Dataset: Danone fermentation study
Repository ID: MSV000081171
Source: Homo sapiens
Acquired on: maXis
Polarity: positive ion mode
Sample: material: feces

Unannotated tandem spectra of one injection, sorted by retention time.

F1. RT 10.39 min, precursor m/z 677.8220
(664.4673,6) (663.4533,16) (621.4213,8) (607.3914,7) (583.4003,6) (525.8522,8) (525.3555,9) (505.3338,7) (496.3366,8) (495.2661,9) (467.8116,8) (467.3052,12) (448.2959,7) (447.2930,13) (438.2887,13) (409.2682,12) (389.2522,11) (380.2505,6) (366.1407,10) (365.1362,100) (351.2254,7) (342.2227,6) (338.1087,9) (337.1040,38) (331.2075,7) (313.2020,6) (273.1844,7) (267.1758,19) (248.1695,6) (247.8310,16) (233.1759,9) (186.1242,10) (175.1320,12) (117.0903,12) (99.0792,9) (81.0291,7).

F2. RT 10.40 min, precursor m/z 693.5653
(693.5662,100) (691.7951,42) (691.4677,67) (691.1295,9) (690.9917,10) (690.7864,11) (690.4650,22) (679.4069,9) (663.5916,7) (621.4222,10) (564.3834,7) (562.3936,9) (525.2866,7) (505.3303,8) (467.3029,11) (447.2942,12) (438.2894,10) (389.2594,10) (389.2261,10) (385.2345,13) (369.2681,7) (280.1783,7) (261.1352,9) (247.1650,7) (243.1684,7) (169.7988,7) (157.1238,6) (139.0694,9) (117.0886,8) (99.0797,13) (81.0260,8).

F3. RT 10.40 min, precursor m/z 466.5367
(466.5367,100) (464.4925,1) (464.3962,2) (464.3030,2) (446.2727,3) (431.3480,2) (423.3712,1) (365.1315,2) (341.3883,2) (338.1068,3) (298.9697,2) (251.0842,2) (229.2201,2) (196.1027,2) (160.9860,1) (121.0967,3) (89.0509,2).

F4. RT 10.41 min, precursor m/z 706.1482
(706.1497,100) (704.4988,14) (704.1598,10) (703.8242,13) (703.5488,5) (702.8362,3) (687.8156,12) (687.4729,23) (687.1364,34) (686.8045,33) (679.4747,4) (496.8345,3) (467.8076,3) (466.2966,3) (438.2806,5) (366.1388,6) (365.1358,76) (325.2166,4) (305.8735,4) (285.8507,4) (247.1620,5) (157.1185,4) (115.0748,3) (99.0807,4) (87.0430,5) (81.0296,9).

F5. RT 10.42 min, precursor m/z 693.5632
(693.5645,100) (691.8831,7) (691.7947,29) (691.4650,61) (691.1315,12) (690.7901,11) (690.4684,21) (681.1252,9) (680.9449,7) (679.4633,8) (655.9932,9) (563.3723,9) (445.2880,7) (428.2598,7) (408.2625,8) (385.2363,16) (379.2441,7) (371.2398,12) (336.8376,7) (247.1640,10) (233.1759,12) (215.1521,11) (203.1289,13) (186.1229,11) (175.1320,16) (117.0905,15).

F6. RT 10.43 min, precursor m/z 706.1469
(706.1481,100) (704.4928,14) (704.1539,15) (703.8255,12) (703.5095,4) (687.4738,11) (687.1373,19) (686.8067,15) (621.4230,4) (554.8781,4) (445.2743,4) (389.2535,3) (380.2422,3) (366.1405,9) (365.1357,58) (325.2183,4) (305.2079,4) (291.2151,3) (244.1731,3) (233.1740,4) (215.1416,3) (200.1232,3) (186.1259,5) (175.1343,6) (117.0900,5) (101.0939,4) (99.0783,3) (87.0429,6).

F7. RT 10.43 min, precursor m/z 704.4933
(704.4891,28) (701.5497,10) (701.4890,9) (698.8094,7) (687.4753,6) (687.1496,11) (686.8033,24) (679.4603,8) (677.4382,7) (621.4341,8) (612.4122,7) (563.3738,12) (447.2944,8) (445.2729,8) (438.2878,9) (408.2527,8) (389.2414,11) (387.2383,8) (366.1352,14) (365.1361,100) (215.1267,6) (186.1260,12) (175.1343,13) (157.1161,7) (117.0901,13) (99.0790,12).

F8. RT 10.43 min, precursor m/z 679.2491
(677.4106,32) (664.4572,8) (663.4500,11) (621.4196,8) (563.3727,10) (505.3360,8) (496.3333,5) (495.2599,6) (467.8114,10) (467.3095,7) (447.2952,10) (438.7984,6) (438.2866,10) (409.7686,5) (409.2676,6) (389.2550,8) (380.2412,7) (371.2441,6) (366.1401,22) (365.1364,100) (351.2229,5) (338.1073,10) (337.1033,51) (331.2200,6) (325.2167,5) (306.2029,7) (305.8698,6) (273.1863,7) (267.1815,13) (247.8264,14) (233.1724,6) (215.1453,7) (186.1245,5) (175.1279,5) (117.0896,9) (99.0785,11).

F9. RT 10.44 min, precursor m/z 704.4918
(704.4818,26) (701.5354,10) (701.4667,8) (699.7956,8) (687.1366,19) (686.8033,10) (680.4580,8) (679.4596,10) (641.4591,10) (619.4056,8) (563.3779,11) (561.3710,13) (496.3297,8) (447.2852,10) (389.2498,8) (366.1382,19) (365.1357,100) (331.2055,12) (305.8652,8) (273.1857,16) (267.1774,8) (233.1742,10) (227.8148,10) (117.0885,8) (99.0786,17) (87.0405,8) (81.0305,12).

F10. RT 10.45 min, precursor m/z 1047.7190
(1047.7206,100) (1045.7450,13) (1045.6134,2) (1045.2433,22) (1045.1666,2) (1044.8455,2) (1044.7312,17) (1044.2275,14) (1024.8125,2) (1024.2021,3) (1022.2030,3) (1019.7006,4) (1019.2029,11) (1018.7103,6) (1009.0584,2) (1000.6874,2) (961.6747,2) (911.6364,2) (795.5515,4) (773.0355,2) (689.9830,2) (677.4471,2) (503.3241,2) (417.2481,3) (319.2105,2) (233.1744,3) (175.1372,2) (173.1145,2) (145.0867,3) (117.0901,3) (99.0754,2) (87.0437,4) (80.0634,3).

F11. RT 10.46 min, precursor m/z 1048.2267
(1048.2252,86) (1046.7098,100) (1046.2660,8) (1045.7452,9) (1045.2341,25) (1044.7333,11) (1044.2241,10) (1024.2048,4) (1019.7130,5) (1019.2172,5) (1018.7044,6) (87.0425,10).

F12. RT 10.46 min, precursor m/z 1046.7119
(1046.7096,100) (1044.7397,19) (1044.2600,10) (1044.2238,10) (1044.1249,2) (1042.7562,2) (1040.2683,3) (1027.7092,2) (1024.2048,6) (1023.7244,3) (1019.7172,3) (1019.2007,8) (1018.7385,2) (1018.6996,3) (969.6738,3) (911.6006,2) (854.6009,2) (853.5816,2) (796.5325,3) (737.4926,3) (679.4434,3) (621.4281,2) (563.3869,2) (469.0794,2) (447.2917,2) (429.2814,3) (371.2312,2) (253.1453,3) (203.1240,6) (175.1310,4) (145.0845,3) (117.0917,3) (101.0422,2) (99.0784,3) (87.0428,8) (81.0290,4).

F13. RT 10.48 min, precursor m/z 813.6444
(813.6413,100) (812.1023,4) (811.5999,7) (811.5487,7) (810.8352,3) (810.6089,6) (809.7020,3) (798.3844,4) (797.1724,3) (777.5358,3) (734.0052,3) (706.1520,3) (686.8102,3) (669.3526,3) (603.9093,3) (559.5121,3) (499.3788,3) (476.8319,3) (438.2819,3) (295.8639,3) (284.2722,3) (283.2571,4) (247.8207,3) (204.1212,3) (203.0887,3) (190.1620,4) (145.0062,3) (123.0769,3) (118.0982,3).

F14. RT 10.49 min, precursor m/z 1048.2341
(1048.2295,100) (1046.7134,58) (1046.5125,3) (1046.2506,8) (1045.7522,14) (1045.2511,13) (1044.7313,8) (1044.2303,7) (1024.6881,2) (1024.2059,3) (795.5522,3) (679.4666,4) (621.4207,3) (233.1728,4) (117.0901,2) (87.0426,4).

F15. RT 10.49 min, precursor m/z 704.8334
(704.8274,17) (701.3959,10) (699.1660,23) (679.4607,19) (669.4457,11) (563.3792,11) (554.3715,12) (503.3215,10) (447.2921,22) (438.2920,13) (409.2683,11) (371.2408,15) (366.1438,22) (365.1360,100) (325.2266,17) (305.8693,18) (302.2014,12) (248.1695,10) (233.1785,11) (175.1299,17) (159.1367,11) (117.0885,17) (101.0935,15) (99.0780,19) (87.0426,13) (81.0292,10).

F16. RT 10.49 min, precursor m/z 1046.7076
(1046.7153,100) (1045.1724,3) (1044.7280,18) (1044.2484,13) (1043.8035,4) (1043.2819,4) (1042.7805,3) (1028.7130,2) (1025.6915,2) (1024.6884,2) (1024.1992,5) (1023.6945,3) (1019.2178,4) (1018.7164,2) (1010.0580,2) (969.6613,4) (854.6031,2) (853.5796,4) (795.5497,4) (738.4893,2) (737.4941,4) (680.4653,2) (679.4603,5) (621.4091,2) (563.3723,2) (505.3326,6) (448.2949,2) (389.2560,3) (378.3041,2) (273.1757,2) (203.1328,2) (117.0892,5) (115.0750,5) (99.0792,4) (87.0425,5).

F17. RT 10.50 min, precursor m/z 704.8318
(704.8309,25) (702.5258,14) (699.1599,14) (679.4671,23) (622.4268,11) (621.4196,20) (563.3782,12) (525.3578,13) (505.3319,24) (496.3342,9) (467.3070,16) (447.2997,17) (438.2847,15) (366.1429,14) (365.1350,100) (363.9133,19) (325.2167,19) (273.1835,15) (267.1750,16) (244.1688,16) (233.1734,12) (215.1450,16) (157.1183,16) (117.0908,20) (101.0944,17) (99.0792,17) (87.0421,12).

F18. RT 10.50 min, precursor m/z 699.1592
(697.6340,17) (697.4682,25) (697.1393,27) (696.8055,92) (696.4714,100) (696.1382,71) (695.5087,15) (680.4622,15) (679.4554,23) (630.5433,17) (560.5148,39) (559.5209,49) (554.3777,20) (503.3141,20) (496.3420,15) (467.8144,15) (467.3174,17) (448.2892,18) (447.2900,25) (438.2865,21) (325.2138,22) (267.1755,23) (248.1670,15) (247.8312,23) (244.1676,21) (233.1721,29) (227.8168,16) (215.1498,23) (186.1239,23) (175.1347,16) (157.1230,15) (117.0937,32) (108.0781,15) (101.0932,22) (99.0785,20) (87.0412,18).

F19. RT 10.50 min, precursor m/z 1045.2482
(1045.2467,100) (1043.2731,16) (1042.7800,20) (1042.2574,24) (1041.7422,17) (1024.7059,10) (1024.1974,26) (1023.7155,12) (911.6255,10) (854.5886,10) (853.5899,15) (796.5499,16) (795.5475,26) (737.4935,21) (735.4892,8) (680.4725,9) (679.4627,20) (622.4128,9) (621.4203,19) (563.3677,19) (505.3360,17) (447.2964,11) (389.2504,15) (331.2067,9) (203.1246,12) (175.1329,11) (117.0886,17) (99.0787,10) (87.0422,36).

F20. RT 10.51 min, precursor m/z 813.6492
(813.6470,100) (812.0959,2) (811.8239,4) (811.6481,4) (811.3871,2) (810.5846,2) (809.6948,3) (808.0393,2) (767.5603,2) (745.6152,3) (743.5510,3) (706.1522,2) (679.5615,2) (679.4194,2) (603.4121,3) (559.5131,4) (557.3953,2) (493.6533,3) (370.2296,2) (366.1372,2) (337.1187,2) (327.1980,2) (283.2658,7) (252.1820,2) (229.1453,3) (195.9932,2) (164.9201,3) (101.0713,2) (99.0803,3) (81.0691,2).

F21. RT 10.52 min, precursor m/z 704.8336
(704.8321,88) (702.5386,14) (699.4953,15) (698.8376,18) (679.4558,24) (563.3763,17) (525.3492,17) (505.3354,16) (496.3341,17) (467.3112,31) (447.2935,30) (409.2673,19) (389.2506,20) (365.1367,100) (351.2246,15) (325.2212,18) (306.2086,14) (273.1829,15) (267.1759,19) (247.8300,15) (233.1751,15) (215.1435,19) (186.1268,19) (175.1341,28) (157.1212,19) (117.0893,30) (101.0962,18) (99.0795,29) (87.0421,34).

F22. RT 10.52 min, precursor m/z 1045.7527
(1045.7538,100) (1044.2306,47) (1043.7761,7) (1042.7727,8) (1041.7417,9) (1027.7078,7) (1024.7041,23) (1024.2157,14) (1023.6977,27) (969.6761,10) (960.1204,7) (912.6247,7) (911.6223,9) (853.5781,22) (796.5483,11) (795.5435,20) (738.5146,7) (737.5081,14) (679.4635,20) (621.4172,16) (603.4345,8) (563.3710,11) (505.3349,8) (389.2489,16) (383.2849,9) (371.2390,8) (291.2115,7) (233.1717,7) (117.0893,13) (87.0424,23) (81.0307,18).

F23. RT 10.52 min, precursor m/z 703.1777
(699.9794,61) (699.4821,40) (679.4620,63) (621.4183,62) (563.3777,35) (554.3760,30) (505.3362,54) (496.3360,47) (467.3099,56) (447.2912,48) (438.2924,54) (409.7684,49) (409.2693,40) (389.2545,82) (380.7513,44) (380.2473,41) (365.1357,100) (344.8989,30) (325.2146,34) (305.8730,45) (286.8629,30) (267.1769,67) (247.8338,39) (233.1734,47) (186.1230,43) (175.1322,61) (157.1227,32) (117.0909,33) (87.0429,45) (81.0303,63).

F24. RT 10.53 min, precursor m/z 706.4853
(706.4856,100) (704.8320,8) (704.4957,8) (704.1545,3) (703.8151,2) (699.1617,2) (698.8282,2) (679.4628,3) (563.3727,2) (505.3320,2) (496.3302,2) (467.8134,1) (467.3086,2) (447.2924,3) (438.2815,2) (409.2698,2) (389.2537,2) (366.1393,1) (365.1357,8) (325.2188,1) (305.8714,2) (286.8605,2) (273.1862,1) (267.1770,1) (247.8300,2) (233.1709,1) (215.1463,1) (186.1238,3) (175.1315,2) (157.1207,2) (117.0905,3) (101.0957,2) (99.0791,2) (87.0420,1) (81.0300,2).

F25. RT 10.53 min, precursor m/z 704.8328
(704.8284,54) (679.4623,42) (621.4205,36) (563.3751,30) (525.3456,17) (505.3320,47) (496.3329,22) (467.8133,21) (467.3167,22) (447.2952,41) (438.2876,35) (409.2667,25) (389.2485,30) (371.2414,18) (366.1381,22) (365.1341,100) (351.2249,20) (344.9015,24) (306.2031,19) (305.8685,16) (302.2102,26) (186.1240,21) (175.1327,17) (117.0911,43) (101.0944,17) (99.0792,17) (87.0424,30) (81.0292,23).

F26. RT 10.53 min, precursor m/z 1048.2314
(1048.2333,100) (1046.7106,31) (1046.2579,7) (1045.7474,11) (1045.2537,11) (1044.7417,4) (1044.2330,5) (1024.2007,2) (1023.6929,2) (969.6746,1) (853.5867,3) (795.5438,2) (737.5023,3) (679.4668,2) (621.4209,1) (447.2929,2) (117.0886,2) (87.0441,2).

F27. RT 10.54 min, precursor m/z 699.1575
(697.1418,35) (696.8012,51) (696.4822,57) (696.1304,100) (695.9799,37) (679.4611,69) (621.4150,43) (563.3734,48) (554.3736,33) (525.8550,40) (525.3557,44) (505.3343,56) (496.8377,42) (496.3295,54) (467.3122,47) (447.2923,82) (438.7869,30) (438.2894,63) (389.2532,63) (380.2432,42) (325.2191,35) (305.8740,47) (273.1886,39) (267.1807,81) (247.8293,50) (244.1704,40) (233.1759,51) (215.1439,46) (175.1330,53) (157.1186,33) (117.0896,68) (115.0761,34) (101.0946,45) (99.0796,34) (87.0425,50) (81.0289,46).

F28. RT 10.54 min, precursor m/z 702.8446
(699.9744,47) (699.4822,68) (679.4579,100) (621.4168,66) (563.3770,92) (554.3742,44) (525.8507,52) (505.3351,46) (496.8315,48) (496.3326,67) (467.3085,78) (447.2910,90) (438.2877,64) (409.2682,88) (389.2489,70) (365.1385,93) (363.9170,39) (344.9009,39) (331.2109,42) (325.2174,67) (305.8721,51) (302.2070,39) (286.8602,86) (267.1791,54) (247.8302,46) (175.1313,65) (157.1228,39) (117.0887,91) (115.0752,41) (87.0425,52) (81.0305,54).

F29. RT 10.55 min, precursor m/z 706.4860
(706.4855,100) (704.8355,8) (704.4978,6) (704.1472,2) (703.8180,2) (699.4822,2) (699.1586,2) (679.4570,3) (621.4161,2) (563.3759,2) (554.3729,2) (525.8549,2) (525.3505,1) (505.3327,2) (496.8310,2) (467.3087,2) (447.2933,3) (438.2898,2) (409.2665,2) (380.2460,2) (365.1359,7) (331.2254,2) (325.2202,2) (306.2069,2) (305.8734,2) (267.1765,3) (247.8274,2) (244.1703,2) (233.1759,2) (215.1440,2) (175.1301,2) (157.1208,2) (117.0902,2) (101.0948,2) (99.0791,2) (87.0431,2).

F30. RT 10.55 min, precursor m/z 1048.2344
(1048.2324,100) (1046.7073,23) (1046.5349,1) (1046.2606,10) (1046.1748,1) (1045.7494,13) (1045.2555,12) (1044.7227,3) (1044.2321,3) (1024.7156,1) (1023.6870,1) (911.6364,1) (854.5900,1) (853.5841,2) (796.5503,1) (795.5460,3) (738.4916,1) (737.5067,2) (679.4574,1) (621.4242,1) (563.3743,2) (505.3356,1) (447.2884,1) (389.2539,1) (99.0796,3) (87.0429,2).

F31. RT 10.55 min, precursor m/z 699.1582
(697.5927,29) (696.7878,40) (696.1325,48) (680.4636,32) (679.4606,100) (621.4185,64) (583.8915,35) (583.3896,35) (563.3788,74) (554.3711,31) (525.3621,32) (505.3341,68) (496.8324,30) (496.3286,55) (467.3077,72) (447.2951,92) (438.2945,50) (409.2649,37) (389.2479,59) (380.2420,33) (371.2421,35) (331.2070,35) (325.2166,41) (313.1966,36) (273.1831,35) (267.1754,32) (247.8273,68) (244.1633,33) (233.1737,71) (228.8175,34) (186.1212,33) (175.1322,56) (117.0906,77) (115.0750,29) (99.0792,60) (87.0446,80).

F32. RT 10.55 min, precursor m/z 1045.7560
(1045.7484,100) (1044.2308,36) (1043.2699,15) (1042.2352,11) (1027.7128,13) (1024.7111,13) (1024.2126,12) (1023.6962,12) (1018.6996,7) (970.6692,8) (969.6625,16) (911.6303,9) (853.5924,21) (853.5427,9) (797.5789,8) (796.5519,17) (795.5431,27) (738.5006,16) (737.4983,17) (679.4680,25) (621.4190,21) (619.4041,8) (563.3784,19) (505.3318,24) (447.2969,14) (389.2476,11) (186.1268,17) (175.1324,10) (157.1242,9) (117.0889,14) (115.0755,9) (101.0944,10) (99.0793,14) (87.0430,23).

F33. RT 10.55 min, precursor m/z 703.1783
(699.9767,33) (699.4807,39) (679.4576,100) (622.4182,31) (621.4136,68) (563.3771,64) (554.8777,30) (525.3522,33) (505.3351,50) (496.3273,44) (467.3101,54) (447.2920,74) (438.7861,29) (438.2892,33) (409.2626,34) (389.2513,60) (371.2407,37) (365.1362,57) (363.9153,43) (325.2194,34) (305.8701,54) (273.1877,30) (244.1655,29) (233.1748,31) (175.1316,47) (157.1185,53) (117.0910,55) (99.0788,68) (87.0424,54) (81.0302,36).

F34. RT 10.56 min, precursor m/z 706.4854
(706.4855,100) (704.8325,8) (704.4958,6) (704.1475,2) (703.8171,2) (699.4895,2) (679.4626,2) (621.4222,2) (563.3733,2) (525.3500,1) (505.3355,1) (496.3317,2) (467.8098,1) (447.2944,2) (438.7891,2) (438.2849,2) (389.2522,2) (365.1365,5) (363.9126,1) (344.9008,1) (325.2202,2) (306.2076,1) (305.8698,2) (302.2082,1) (286.8601,2) (267.1763,2) (247.8310,2) (244.1634,2) (233.1719,1) (215.1465,1) (186.1221,2) (175.1332,1) (117.0892,2) (99.0801,2) (87.0427,2) (81.0299,1).

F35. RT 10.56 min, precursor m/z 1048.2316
(1048.2319,100) (1046.7080,17) (1046.2577,9) (1045.7555,12) (1045.2493,12) (1044.7308,4) (1044.2292,2) (1027.7183,1) (1023.7143,1) (969.6637,1) (912.6540,1) (911.6272,2) (854.5904,1) (853.5922,1) (796.5474,1) (795.5517,3) (737.5042,2) (679.4644,2) (621.4206,2) (564.3824,1) (563.3733,1) (505.3301,1) (447.2910,1) (175.1318,1) (157.1213,1) (117.0884,1) (87.0429,2).

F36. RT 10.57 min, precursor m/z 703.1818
(699.9752,39) (699.4822,47) (698.8263,38) (680.4629,43) (679.4546,100) (621.4177,63) (563.3738,58) (554.3727,38) (525.3529,45) (505.3341,55) (496.3325,73) (467.8062,48) (467.3057,45) (447.2931,68) (438.2897,72) (409.2639,75) (389.2493,93) (365.1374,68) (325.2184,50) (313.1968,42) (305.8745,66) (286.8629,36) (273.1869,37) (267.1766,47) (233.1753,42) (215.1435,50) (186.1212,41) (175.1313,47) (117.0907,66) (99.0788,79) (81.0307,53).

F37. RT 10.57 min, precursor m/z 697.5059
(695.2228,26) (679.4661,34) (621.4139,24) (612.4099,23) (583.3972,40) (563.3728,32) (554.8717,33) (554.3818,25) (545.3708,24) (525.8670,26) (525.3482,30) (505.3274,53) (496.3266,78) (467.8120,30) (467.3086,42) (447.2903,58) (438.2911,55) (409.7687,44) (409.2725,27) (389.2474,32) (380.2515,57) (305.8730,23) (286.8604,31) (273.1882,49) (267.1772,69) (247.8253,88) (244.1664,34) (233.1773,38) (215.1459,44) (186.1239,50) (175.1304,35) (117.0896,100) (115.0687,28) (99.0792,39) (87.0417,46) (81.0290,44).

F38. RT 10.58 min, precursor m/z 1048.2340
(1048.2333,100) (1046.7115,11) (1046.5853,1) (1046.2485,7) (1046.1405,1) (1045.7550,13) (1045.2545,10) (1044.7334,1) (1044.2157,1) (1043.7858,1) (1028.7190,1) (1027.7134,1) (1024.1895,1) (1023.7093,1) (1018.6916,1) (969.6746,1) (911.6302,1) (854.5837,1) (853.5864,2) (796.5426,1) (795.5472,2) (738.5022,1) (737.5134,3) (681.4659,1) (680.4658,1) (679.4530,2) (621.4173,1) (563.3764,3) (505.3312,1) (447.2935,1) (389.2516,1) (157.1226,1) (157.1071,1) (117.0886,1) (99.0793,1) (87.0421,2).

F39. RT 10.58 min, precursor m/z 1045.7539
(1045.7509,100) (1044.2223,30) (1043.2661,18) (1042.7704,17) (1028.7052,8) (1027.7074,9) (1024.2035,10) (1023.7085,15) (970.6934,10) (969.6677,18) (912.6313,9) (911.6304,27) (854.5839,17) (853.5836,24) (796.5469,11) (795.5462,31) (738.4992,14) (737.5024,31) (680.4602,13) (679.4601,37) (622.4216,10) (621.4160,34) (564.3781,8) (563.3777,20) (505.3381,13) (389.2543,11) (331.2144,9) (313.1968,8) (233.1731,9) (175.1325,8) (117.0908,23) (99.0777,13) (87.0423,20).

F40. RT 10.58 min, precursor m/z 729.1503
(727.6107,18) (727.5699,15) (727.4746,59) (727.3481,7) (726.8375,7) (726.5927,39) (726.5160,7) (726.4680,5) (726.1569,16) (725.8277,30) (725.5892,87) (725.4960,29) (725.1597,24) (708.6616,7) (707.4956,12) (707.1542,46) (706.8188,64) (706.4818,97) (706.1548,100) (706.0907,7) (704.4633,6) (688.4206,7) (687.4463,19) (686.4395,52) (685.6094,5) (685.4349,98) (679.4755,5) (671.4808,5) (471.3687,5) (417.2553,5) (361.1665,5) (347.1609,5) (262.1291,5) (186.0994,5) (117.0850,6) (87.0443,10).
